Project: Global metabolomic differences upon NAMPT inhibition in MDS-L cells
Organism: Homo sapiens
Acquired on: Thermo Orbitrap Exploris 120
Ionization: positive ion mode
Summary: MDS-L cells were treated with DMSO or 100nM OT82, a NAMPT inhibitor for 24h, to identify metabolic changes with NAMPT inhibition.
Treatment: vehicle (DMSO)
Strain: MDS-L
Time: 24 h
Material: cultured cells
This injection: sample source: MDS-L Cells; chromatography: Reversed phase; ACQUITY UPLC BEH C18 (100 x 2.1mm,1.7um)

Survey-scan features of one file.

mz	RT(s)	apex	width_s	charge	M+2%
305.899	228	4.6e5	1	-	-
145.981	228	4.5e5	2	-	-
142.984	228	4.3e5	2	-	-
160.984	228	4.3e5	2	-	-
133.032	228	4.3e5	2	-	-
406.748	228	4.1e5	4	-	-
420.764	228	4.1e5	2	2	-
200.000	228	3.6e5	4	-	-
331.914	228	3.5e5	1	-	-
327.919	228	3.3e5	1	-	-
203.022	228	3.1e5	3	-	-
418.748	228	3.0e5	2	-	-
134.032	228	2.8e5	2	-	-
133.030	228	2.8e5	2	-	-
435.306	228	2.8e5	1	-	-
120.030	228	2.7e5	1	-	-
174.999	228	2.7e5	2	-	-
88.004	228	2.6e5	2	-	-
202.996	228	2.6e5	1	-	-
100.957	228	2.6e5	2	-	-
176.492	228	2.6e5	2	-	-
450.727	228	2.5e5	1	-	-
314.943	228	2.4e5	1	-	-
101.009	228	2.3e5	1	-	-
273.917	228	2.3e5	1	-	-
285.645	228	2.3e5	1	-	-
213.010	228	2.0e5	1	-	-
138.980	228	2.0e5	1	-	-
784.586	228	1.9e5	3	-	-
174.128	228	1.9e5	2	-	-
175.480	228	1.8e5	2	-	-
153.959	228	1.8e5	2	-	-
157.974	228	1.8e5	2	-	-
478.329	228	1.6e5	2	-	-
326.921	228	1.5e5	1	-	-
104.031	228	4.6e5	2	-	-
91.028	228	4.5e5	2	-	-
70.013	228	4.3e5	2	-	-
312.943	228	3.9e5	1	-	-
118.017	228	3.8e5	2	-	-
163.984	228	3.5e5	3	-	-
135.970	228	3.1e5	2	-	-
434.306	228	3.1e5	2	-	-
261.465	228	2.9e5	2	-	-
124.964	228	2.7e5	2	-	-
131.035	228	2.7e5	1	-	-
431.756	228	2.7e5	2	-	-
187.995	228	2.6e5	1	-	-
429.213	228	2.6e5	2	-	-
155.975	228	2.4e5	2	-	-
84.081	228	2.4e5	3	-	-
786.601	228	4.3e5	4	1	-
79.018	228	3.7e5	2	-	-
191.001	228	3.6e5	2	-	-
371.265	228	3.6e5	2	-	-
139.018	228	2.9e5	1	-	-
163.491	228	2.5e5	2	-	-
783.572	228	2.3e5	4	-	-
177.981	228	2.3e5	2	-	-
154.486	228	2.2e5	2	-	-
155.987	228	2.1e5	3	-	-
399.266	228	2.0e5	2	-	-
102.533	228	2.0e5	1	-	-
175.492	229	4.8e5	4	-	-
119.515	229	4.6e5	1	-	-
127.972	229	4.4e5	5	-	-
96.515	229	4.3e5	5	-	-
196.994	229	4.0e5	5	-	-
313.929	229	2.9e5	4	-	-
87.510	229	1.9e5	1	-	-
188.000	229	1.3e5	2	-	-
189.489	229	1.3e5	2	-	-
117.026	229	4.7e5	2	-	-
161.494	229	3.5e5	4	-	-
213.946	229	2.9e5	2	-	-
82.022	229	2.8e5	4	-	-
214.946	229	2.0e5	2	-	-
876.520	229	1.8e5	2	-	-
114.022	229	3.2e5	6	-	-
224.992	229	2.3e5	5	-	-
808.585	229	2.0e5	4	-	-
193.999	229	1.9e5	2	-	-
131.022	230	4.8e5	7	-	-
117.024	230	4.1e5	4	-	-
352.291	230	3.4e5	3	-	-
150.988	230	3.3e5	3	-	-
89.011	230	2.0e5	4	-	-
379.251	230	1.9e5	3	-	-
131.035	230	3.3e5	4	-	-
876.118	230	3.1e5	3	-	-
166.991	230	2.9e5	6	-	-
96.011	230	2.9e5	7	-	-
181.996	230	3.3e5	10	-	-
166.004	230	2.4e5	7	-	-
875.917	230	2.0e5	2	-	-
119.029	230	3.8e5	6	-	-
139.041	231	1.9e5	4	-	-
150.014	231	3.4e5	13	-	-
119.515	231	1.9e5	6	-	-
118.017	231	1.3e5	3	-	-
